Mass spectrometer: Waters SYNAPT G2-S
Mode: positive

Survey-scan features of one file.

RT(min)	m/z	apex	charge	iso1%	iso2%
0.36	980.5935	1.7e3	-	-	-
0.36	360.3234	1.7e3	-	-	-
0.36	208.9124	1.7e3	-	-	-
0.36	172.8617	1.7e3	-	-	-
0.36	414.7609	1.7e3	-	-	-
0.38	123.0555	1.9e5	1	8	-
0.38	443.2512	1.1e5	1	26	5
0.38	329.1834	1.1e5	1	20	3
0.38	309.1444	1.1e5	1	19	3
0.38	251.1387	5.3e4	1	16	-
0.38	273.1209	5.3e4	1	15	-
0.38	228.2685	5.1e4	1	17	-
0.38	459.2249	4.9e4	1	29	12
0.38	338.3414	4.5e4	1	24	5
0.38	359.0651	4.1e4	1	18	-
0.38	431.1014	4.1e4	1	22	11
0.38	106.0290	3.9e4	1	8	-
0.38	415.1274	3.7e4	1	24	-
0.38	288.2896	3.3e4	1	18	-
0.38	256.3000	3.3e4	1	21	-
0.38	341.3047	3.1e4	1	25	-
0.38	345.1571	3.0e4	1	21	10
0.38	453.1668	2.8e4	1	31	13
0.38	181.1012	2.8e4	1	15	-
0.38	291.1337	2.7e4	1	20	-
0.38	227.2006	2.5e4	1	17	-
0.38	78.0341	2.3e4	-	-	-
0.38	752.5869	2.3e4	1	47	12
0.38	708.5603	2.2e4	1	40	14
0.38	269.0991	2.1e4	1	18	13
0.38	415.2109	1.9e4	1	28	-
0.38	437.1926	1.8e4	1	30	19
0.38	796.6130	1.8e4	1	49	14
0.38	664.5346	1.6e4	1	39	11
0.38	316.3208	1.6e4	1	23	-
0.38	149.0235	1.6e4	-	-	-
0.38	244.2633	1.5e4	1	21	-
0.38	169.0861	1.5e4	-	-	-
0.38	284.3309	1.4e4	1	24	-
0.38	313.2735	1.3e4	1	26	-
0.38	124.0395	1.3e4	-	-	-
0.38	375.0382	1.3e4	1	14	-
0.38	840.6395	1.2e4	1	44	19
0.38	616.4609	1.1e4	1	28	-
0.38	660.4867	1.1e4	1	37	-
0.38	572.4351	1.1e4	1	30	-
0.38	165.0699	1.1e4	-	-	-
0.38	372.2426	1.1e4	1	31	-
0.38	331.1261	1.0e4	1	22	-
0.38	614.4461	1.0e4	-	-	-
0.38	570.4202	9.7e3	-	-	-
0.38	528.4091	9.4e3	1	28	-
0.38	704.5137	9.0e3	1	48	-
0.38	415.2529	9.0e3	1	28	-
0.38	166.0775	8.9e3	-	-	-
0.38	371.2271	8.6e3	-	-	-
0.38	476.3061	8.4e3	1	30	-
0.38	119.0859	8.2e3	-	-	-
0.38	564.3582	7.9e3	1	51	-
0.38	97.9690	7.9e3	-	-	-
0.38	503.3055	7.7e3	1	36	30
0.38	387.1887	7.5e3	-	-	-
0.38	233.1283	7.5e3	-	-	-
0.38	884.6649	7.5e3	1	53	-
0.38	119.0606	7.4e3	-	-	-
0.38	459.2793	7.4e3	1	34	-
0.38	571.4253	7.3e3	2	34	-
0.38	381.2971	7.2e3	-	-	-
0.38	323.2254	7.0e3	-	-	-
0.38	311.1662	7.0e3	-	-	-
0.38	133.0862	6.9e3	-	-	-
0.38	272.2948	6.9e3	-	-	-
0.38	352.1931	6.8e3	-	-	-
0.38	295.1940	6.6e3	-	-	-
0.38	96.0447	6.6e3	-	-	-
0.38	432.2795	6.6e3	-	-	-
0.38	339.1979	6.5e3	-	-	-
0.38	380.2242	6.4e3	1	34	-
0.38	212.1070	6.0e3	-	-	-
0.38	261.1296	6.0e3	-	-	-
0.38	129.0913	6.0e3	-	-	-
0.38	430.3883	5.5e3	1	31	-
0.38	547.3298	5.5e3	1	50	-
0.38	393.2091	5.4e3	-	-	-
0.38	439.1489	5.3e3	-	-	-
0.38	305.1564	5.3e3	-	-	-
0.38	324.2428	5.3e3	-	-	-
0.38	437.2347	5.3e3	-	-	-
0.38	368.4245	5.2e3	-	-	-
0.38	177.1126	5.1e3	-	-	-
0.38	591.3551	5.0e3	1	51	-
0.38	349.1827	4.9e3	-	-	-
0.38	321.3148	4.8e3	-	-	-
0.38	481.2609	4.8e3	-	-	-
0.38	516.2426	4.8e3	-	-	-
0.38	402.3569	4.7e3	-	-	-
0.38	569.3151	4.6e3	-	-	-
0.38	187.0965	4.5e3	-	-	-
0.38	445.3673	4.3e3	1	33	-
0.38	531.3501	4.3e3	-	-	-
0.38	425.1544	4.3e3	-	-	-
0.38	91.0544	4.2e3	-	-	-
0.38	729.4920	4.2e3	-	-	-
0.38	792.5662	4.1e3	-	-	-
0.38	411.3613	4.1e3	-	-	-
0.38	928.6910	4.0e3	1	54	-
0.38	226.9780	4.0e3	-	-	-
0.38	525.2869	4.0e3	-	-	-
0.38	245.0786	3.9e3	-	-	-
0.38	460.2747	3.9e3	-	-	-
0.38	696.4361	3.8e3	1	53	-
0.38	555.3010	3.8e3	-	-	-
0.38	365.1338	3.8e3	-	-	-
0.38	395.2064	3.7e3	-	-	-
0.38	358.2276	3.7e3	-	-	-
0.38	455.1227	3.6e3	-	-	-
0.38	305.0581	3.5e3	-	-	-
0.38	327.1678	3.4e3	-	-	-
0.38	168.1020	3.4e3	-	-	-
0.38	332.3308	3.4e3	-	-	-
0.38	428.3711	3.3e3	-	-	-
0.38	619.4021	3.3e3	-	-	-
0.38	109.0650	3.3e3	-	-	-
0.38	647.4111	3.2e3	-	-	-
0.38	615.3238	3.1e3	-	-	-
0.38	231.1130	3.1e3	-	-	-
0.38	489.2090	3.1e3	-	-	-
0.38	440.2115	3.0e3	-	-	-
0.38	240.8866	3.0e3	-	-	-
0.38	298.3469	2.9e3	-	-	-
0.38	553.3918	2.9e3	-	-	-
0.38	131.9302	2.9e3	-	-	-
0.38	773.5165	2.9e3	-	-	-
0.38	645.4634	2.9e3	2	52	-
0.38	823.3137	2.9e3	-	-	-
0.38	467.3559	2.8e3	-	-	-
0.38	597.4167	2.8e3	-	-	-
0.38	517.2445	2.7e3	-	-	-
0.38	353.2660	2.7e3	-	-	-
0.38	621.4178	2.7e3	-	-	-
0.38	340.2026	2.7e3	-	-	-
0.38	599.4335	2.7e3	-	-	-
0.38	804.4889	2.6e3	-	-	-
0.38	83.0857	2.6e3	-	-	-
0.38	285.0939	2.6e3	-	-	-
0.38	740.4625	2.5e3	-	-	-
0.38	221.1383	2.5e3	-	-	-
0.38	509.3672	2.5e3	-	-	-
0.38	351.2010	2.5e3	-	-	-
0.38	403.1627	2.5e3	-	-	-
0.38	555.4081	2.5e3	-	-	-
0.38	121.0287	2.5e3	-	-	-
0.38	770.4739	2.5e3	-	-	-
0.38	599.3243	2.4e3	-	-	-
0.38	725.5187	2.4e3	-	-	-
0.38	305.1124	2.4e3	-	-	-
0.38	746.5250	2.4e3	-	-	-
0.38	643.3497	2.4e3	-	-	-
0.38	399.2714	2.4e3	-	-	-
0.38	441.3193	2.4e3	-	-	-
0.38	105.0701	2.3e3	-	-	-
0.38	936.5646	2.3e3	-	-	-
0.38	283.1740	2.3e3	-	-	-
0.38	249.1234	2.3e3	-	-	-
0.38	678.4769	2.3e3	-	-	-
0.38	665.3954	2.2e3	-	-	-
0.38	367.1500	2.2e3	-	-	-
0.38	151.0753	2.2e3	-	-	-
0.38	892.5395	2.2e3	1	65	-
0.38	747.5302	2.2e3	-	-	-
0.38	601.4384	2.2e3	-	-	-
0.38	342.2379	2.2e3	-	-	-
0.38	465.3417	2.1e3	-	-	-
0.38	595.3736	2.1e3	-	-	-
0.38	463.1708	2.1e3	-	-	-
0.38	788.4770	2.1e3	-	-	-
0.38	266.1722	2.0e3	-	-	-
0.38	369.3831	2.0e3	-	-	-
0.38	543.3407	2.0e3	-	-	-
0.38	304.2847	2.0e3	-	-	-
0.38	584.9270	1.9e3	-	-	-
0.38	105.0451	1.8e3	-	-	-
0.38	423.3302	1.8e3	-	-	-
0.38	417.2378	1.8e3	-	-	-
0.38	557.4111	1.8e3	-	-	-
0.38	541.2610	1.8e3	-	-	-
0.38	240.2318	1.8e3	-	-	-
0.38	395.3660	1.8e3	-	-	-
0.38	304.3008	1.8e3	-	-	-
0.38	784.4883	1.8e3	-	-	-
0.38	440.3573	1.8e3	-	-	-
0.38	709.4206	1.7e3	-	-	-
0.38	577.3915	1.7e3	-	-	-
0.38	731.4014	1.7e3	-	-	-
0.38	141.9834	1.7e3	-	-	-
0.38	164.1281	1.6e3	-	-	-
0.38	551.3490	1.6e3	-	-	-
0.38	265.1645	1.6e3	-	-	-
0.38	81.0701	1.6e3	-	-	-
0.38	332.1915	1.6e3	-	-	-
